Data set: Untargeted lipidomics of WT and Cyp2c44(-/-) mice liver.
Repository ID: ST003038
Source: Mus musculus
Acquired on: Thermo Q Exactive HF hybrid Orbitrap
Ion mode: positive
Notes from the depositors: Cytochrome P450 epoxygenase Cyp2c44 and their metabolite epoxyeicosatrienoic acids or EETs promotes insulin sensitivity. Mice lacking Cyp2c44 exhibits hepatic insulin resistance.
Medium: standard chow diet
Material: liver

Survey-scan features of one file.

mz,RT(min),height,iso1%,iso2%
248.1494,12.01,9.7e5,-,-
292.1755,12.01,9.5e5,-,-
362.2173,12.03,3.2e6,18,-
290.1599,12.03,2.1e6,-,-
320.2069,12.03,1.3e6,-,-
332.2068,12.03,1.1e6,-,-
418.2433,12.03,1.0e6,-,-
376.2330,12.05,1.7e6,24,-
316.1756,12.05,1.1e6,-,-
378.2122,12.07,3.9e6,20,-
355.1157,12.14,9.0e5,-,-
902.8178,12.16,4.4e6,57,-
900.8028,12.16,4.2e6,-,-
848.7722,12.16,3.2e6,55,-
850.7872,12.16,3.1e6,51,-
895.7167,12.16,1.5e6,-,-
879.7437,12.16,1.1e6,-,-
362.9266,12.18,1.2e6,-,-
242.9258,12.18,1.1e6,-,-
203.2233,12.20,6.8e6,11,-
273.2288,12.20,5.5e6,-,-
465.4529,12.20,4.8e6,31,-
467.4686,12.20,4.7e6,29,-
279.2547,12.20,4.1e6,-,-
226.9517,12.20,3.8e6,-,-
259.2497,12.20,2.6e6,-,-
513.4526,12.20,2.3e6,36,-
453.4528,12.20,1.4e6,-,-
489.4526,12.20,1.3e6,-,-
395.3384,12.20,9.5e5,-,-
294.9393,12.20,9.1e5,-,-
430.9139,12.20,8.8e5,-,-
836.5461,12.26,1.1e6,53,21
213.2072,12.71,1.8e6,12,-
378.2121,13.80,3.2e6,19,-
362.2172,13.80,2.9e6,18,-
420.2589,14.29,9.5e5,-,-
